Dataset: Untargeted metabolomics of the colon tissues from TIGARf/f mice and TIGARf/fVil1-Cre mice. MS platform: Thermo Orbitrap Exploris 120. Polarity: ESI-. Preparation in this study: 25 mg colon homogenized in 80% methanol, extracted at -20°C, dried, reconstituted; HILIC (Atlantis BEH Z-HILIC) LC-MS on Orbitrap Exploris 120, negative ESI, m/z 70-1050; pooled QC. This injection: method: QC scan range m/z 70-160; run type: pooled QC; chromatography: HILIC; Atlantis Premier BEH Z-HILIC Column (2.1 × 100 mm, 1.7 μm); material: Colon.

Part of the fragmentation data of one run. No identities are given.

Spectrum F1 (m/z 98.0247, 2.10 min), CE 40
98.0246 100
53.7970 10

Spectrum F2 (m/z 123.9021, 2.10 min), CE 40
123.9023 100
79.9576 18
90.0176 8
115.0718 7
51.0377 7

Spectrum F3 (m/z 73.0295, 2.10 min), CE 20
57.9935 100
51.3715 79
54.5180 76

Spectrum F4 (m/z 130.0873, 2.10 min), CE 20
130.0875 100
61.9884 19

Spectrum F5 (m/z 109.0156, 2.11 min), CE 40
109.0157 100
66.0100 9

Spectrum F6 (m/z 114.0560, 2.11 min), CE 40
114.0562 100
56.7135 23
54.6765 18
74.4036 17
88.4319 17
53.1719 16

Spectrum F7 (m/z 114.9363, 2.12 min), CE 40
114.9356 100
110.3297 17
55.1680 15
65.7843 14
60.4867 14

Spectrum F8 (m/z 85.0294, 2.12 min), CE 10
85.0294 100
57.9934 82

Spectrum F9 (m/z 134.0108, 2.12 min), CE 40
107.0365 100
134.0116 76
66.0098 55
107.0237 27
92.0253 23

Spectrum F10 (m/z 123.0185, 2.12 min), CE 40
123.0193 100
73.9473 19

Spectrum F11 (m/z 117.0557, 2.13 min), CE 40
99.9259 100
59.0139 23
90.0099 22
65.0146 10
117.0549 9
78.1060 8
78.1116 8

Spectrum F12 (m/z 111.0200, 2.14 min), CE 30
111.0200 100
55.0191 8
71.9524 6

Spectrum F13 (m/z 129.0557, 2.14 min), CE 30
129.0559 100
85.0303 97

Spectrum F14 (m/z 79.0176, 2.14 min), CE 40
79.0176 100
57.1735 9
54.1823 9
65.8626 8

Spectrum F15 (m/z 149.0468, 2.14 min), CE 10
149.0470 100
61.9884 57
63.9927 47
68.0549 18
55.0818 12

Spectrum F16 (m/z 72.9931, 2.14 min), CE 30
72.9933 100
55.6348 23
59.3798 21

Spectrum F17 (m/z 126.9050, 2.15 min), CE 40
126.9051 100
59.0139 5
121.0747 1

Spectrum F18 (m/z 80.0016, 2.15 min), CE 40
80.0016 100
58.1634 2

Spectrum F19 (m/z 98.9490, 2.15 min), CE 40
98.9491 100
59.0138 9
61.0909 3
60.9126 3

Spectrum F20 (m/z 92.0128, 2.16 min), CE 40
65.0147 100
66.0101 83
58.0544 20

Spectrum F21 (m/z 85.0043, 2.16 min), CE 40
55.8155 100

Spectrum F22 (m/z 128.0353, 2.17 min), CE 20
128.0354 100
90.0531 3

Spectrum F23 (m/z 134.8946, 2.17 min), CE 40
66.0099 100
134.8946 55
108.0316 52
93.0207 48
92.0256 36
65.0149 7
72.0509 6

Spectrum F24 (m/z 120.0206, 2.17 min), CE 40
93.0208 100
61.9885 27
66.0100 11

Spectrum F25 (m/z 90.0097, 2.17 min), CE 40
90.0096 100
65.0889 19
52.7854 17

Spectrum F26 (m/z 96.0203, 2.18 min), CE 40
96.0205 100
50.8341 10
54.7703 9
84.7576 9
69.3454 8

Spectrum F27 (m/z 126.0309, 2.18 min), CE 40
126.0307 100
99.8556 16

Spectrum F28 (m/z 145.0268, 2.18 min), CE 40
145.0270 100
66.0101 16
61.9885 8

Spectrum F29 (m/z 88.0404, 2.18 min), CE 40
88.0404 100
55.2977 4

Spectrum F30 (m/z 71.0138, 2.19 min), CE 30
71.0139 100
65.4496 23

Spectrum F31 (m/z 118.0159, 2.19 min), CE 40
118.0158 100
90.0096 33
66.0099 12
64.0067 5
100.9258 5

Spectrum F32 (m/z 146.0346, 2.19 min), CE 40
61.9884 100
66.0098 26
146.0360 21
119.0238 6
118.0162 5

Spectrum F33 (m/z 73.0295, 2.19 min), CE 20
54.7644 100
58.8202 77
53.7704 67

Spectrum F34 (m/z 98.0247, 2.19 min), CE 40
98.0248 100
52.2251 11

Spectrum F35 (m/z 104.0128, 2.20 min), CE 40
104.0129 100
64.8759 5
90.8698 5

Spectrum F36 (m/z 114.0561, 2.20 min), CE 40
114.0562 100
104.1093 20
64.7336 19
59.0468 16
51.7538 16

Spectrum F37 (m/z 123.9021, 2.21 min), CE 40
123.9024 100
59.0140 10

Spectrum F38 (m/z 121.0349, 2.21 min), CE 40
121.0376 100
94.0243 33
93.0210 22
66.0098 12
61.9885 11
55.9942 10
94.1030 10
100.8804 10

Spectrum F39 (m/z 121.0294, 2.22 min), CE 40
121.0284 100
94.0244 44
94.0177 25
93.0209 20
65.0144 18

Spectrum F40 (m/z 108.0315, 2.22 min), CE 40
108.0316 100
66.0097 89

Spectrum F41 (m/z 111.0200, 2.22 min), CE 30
111.0200 100
102.7451 6
97.1526 5
51.7305 5

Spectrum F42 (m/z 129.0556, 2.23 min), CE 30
65.4094 100
119.0137 99
88.7714 98
53.2629 96

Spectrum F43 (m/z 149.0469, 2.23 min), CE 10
149.0473 100
63.9926 73
61.9884 62
50.9646 11

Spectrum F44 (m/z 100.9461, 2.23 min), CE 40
100.9464 100
69.7244 10
53.4092 9

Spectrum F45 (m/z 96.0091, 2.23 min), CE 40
69.0097 100
60.9601 80
78.9581 67

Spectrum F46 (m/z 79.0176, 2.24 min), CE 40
79.0175 100
65.9333 10
65.6318 9
58.0262 8

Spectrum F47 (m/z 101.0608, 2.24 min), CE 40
89.1194 100

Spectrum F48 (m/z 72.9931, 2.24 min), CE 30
72.9933 100
69.4922 30
70.3586 26
53.5670 23

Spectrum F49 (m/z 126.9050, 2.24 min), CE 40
126.9051 100
59.0139 5

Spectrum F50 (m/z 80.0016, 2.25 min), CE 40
80.0015 100
55.5846 10

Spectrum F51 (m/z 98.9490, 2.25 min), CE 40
98.9491 100
59.0140 13
50.4944 4

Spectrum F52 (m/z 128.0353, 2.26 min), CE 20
128.0355 100
70.9481 3
82.9612 3

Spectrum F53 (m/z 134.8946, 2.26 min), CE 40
66.0099 100
108.0319 76
93.0208 66
134.8947 66
92.0255 34
65.0145 9

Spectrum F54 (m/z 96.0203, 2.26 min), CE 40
96.0204 100
96.0089 51

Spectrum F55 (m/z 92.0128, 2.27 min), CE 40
65.0144 100
66.0098 69
82.3773 20
53.4749 16
53.7917 14

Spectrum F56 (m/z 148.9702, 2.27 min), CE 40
63.9926 100
61.9883 96
134.0237 40
66.0099 18
72.1003 18
62.0726 15

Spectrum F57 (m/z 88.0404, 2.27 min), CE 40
88.0404 100
73.1116 4
68.9286 4
63.0457 4
63.1887 4

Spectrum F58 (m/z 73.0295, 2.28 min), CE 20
64.2840 100
50.0223 94

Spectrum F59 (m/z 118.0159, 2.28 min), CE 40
118.0159 100
90.0097 28
66.0098 9
64.0068 5

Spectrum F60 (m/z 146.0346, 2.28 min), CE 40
61.9884 100
66.0098 24
146.0363 16
118.0163 6
119.0240 5

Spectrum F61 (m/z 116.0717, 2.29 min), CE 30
116.0718 100
98.0247 19

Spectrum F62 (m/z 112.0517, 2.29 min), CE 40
78.6418 100

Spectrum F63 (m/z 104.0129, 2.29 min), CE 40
104.0130 100
61.9886 7
70.4587 5

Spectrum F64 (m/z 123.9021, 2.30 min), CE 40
123.9022 100
79.9577 13

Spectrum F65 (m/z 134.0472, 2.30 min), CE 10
134.0473 100
66.0100 1

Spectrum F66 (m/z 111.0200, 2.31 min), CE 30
111.0201 100
90.1931 6
73.7133 5
88.4879 5

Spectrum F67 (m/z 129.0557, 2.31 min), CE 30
129.0559 100
63.8906 60
89.6460 58

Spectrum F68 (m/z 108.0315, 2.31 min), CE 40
66.0098 100
108.0316 64
97.9217 24
65.6291 21

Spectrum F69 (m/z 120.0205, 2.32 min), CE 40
93.0207 100
61.9884 30
66.0098 13

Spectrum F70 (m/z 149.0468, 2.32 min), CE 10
149.0469 100
63.9926 62
61.9884 49
69.9831 10
56.0460 9

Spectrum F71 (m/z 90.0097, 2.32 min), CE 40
90.0099 100
68.3582 15
65.2445 15
76.4095 14

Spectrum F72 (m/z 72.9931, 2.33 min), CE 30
72.9930 100
65.8745 20
65.9396 14
51.5115 14

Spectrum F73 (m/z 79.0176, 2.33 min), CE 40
79.0177 100
54.7375 10

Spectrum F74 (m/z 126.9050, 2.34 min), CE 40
126.9051 100
59.0139 5
52.8925 2
53.9012 2
116.1053 2

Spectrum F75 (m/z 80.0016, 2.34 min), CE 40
80.0017 100

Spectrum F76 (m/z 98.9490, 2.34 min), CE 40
98.9492 100
59.0140 11
87.9600 4

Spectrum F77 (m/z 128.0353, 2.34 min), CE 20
128.0353 100
64.8904 3

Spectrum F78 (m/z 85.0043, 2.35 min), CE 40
53.2046 100
76.1824 97
71.4110 91

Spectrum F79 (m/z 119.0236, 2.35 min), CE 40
66.0097 100
76.9701 75
61.9884 40
93.0206 34
94.9806 22
92.0128 19
104.0782 8
86.9996 7
88.9451 7
101.9249 7

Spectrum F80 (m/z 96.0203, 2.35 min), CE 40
96.0205 100
62.6675 8
75.2896 8

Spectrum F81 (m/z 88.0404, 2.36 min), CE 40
88.0404 100

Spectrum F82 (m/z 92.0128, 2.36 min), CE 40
65.0144 100
66.0098 77

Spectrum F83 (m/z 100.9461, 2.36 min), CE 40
100.9463 100
78.1915 13
57.0729 10

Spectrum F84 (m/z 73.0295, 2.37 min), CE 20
55.3197 100
62.1319 97

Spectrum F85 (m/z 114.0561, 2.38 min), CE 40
114.0562 100
92.6104 15
82.5396 12
71.1733 11
62.5562 11

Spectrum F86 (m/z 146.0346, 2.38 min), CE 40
61.9884 100
66.0098 24
146.0362 19
118.0163 7
119.0241 4
92.0132 4

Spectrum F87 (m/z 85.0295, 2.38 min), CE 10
57.9935 100
85.0294 89

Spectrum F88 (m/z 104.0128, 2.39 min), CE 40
104.0129 100
61.9888 6
73.2309 5
94.1600 5

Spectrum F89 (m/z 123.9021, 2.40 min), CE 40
123.9021 100
79.9576 13
70.0929 6

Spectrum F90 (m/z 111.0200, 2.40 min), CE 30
111.0199 100
84.5717 6

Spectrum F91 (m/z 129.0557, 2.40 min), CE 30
59.0142 100

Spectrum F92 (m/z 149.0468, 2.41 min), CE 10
149.0473 100
63.9927 50
61.9885 42
54.8941 12

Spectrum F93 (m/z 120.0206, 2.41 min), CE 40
93.0207 100
61.9884 49
66.0098 13

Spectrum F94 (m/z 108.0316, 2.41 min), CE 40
108.0313 100
66.0096 91
73.1273 16

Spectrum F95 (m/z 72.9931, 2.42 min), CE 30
73.0295 100
72.9933 16

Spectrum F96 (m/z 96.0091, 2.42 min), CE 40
96.0204 100

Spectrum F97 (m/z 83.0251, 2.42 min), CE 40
83.0251 100
68.0017 5

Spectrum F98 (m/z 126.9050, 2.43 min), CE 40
126.9051 100
59.0138 6
104.8020 1
99.7576 1
53.4815 1

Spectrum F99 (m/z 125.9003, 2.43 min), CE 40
125.8999 100
55.0302 30
70.9297 12

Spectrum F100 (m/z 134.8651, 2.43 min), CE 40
66.0098 100
108.0317 59
93.0206 54
134.8656 52
92.0253 36
99.9262 8
107.8723 6
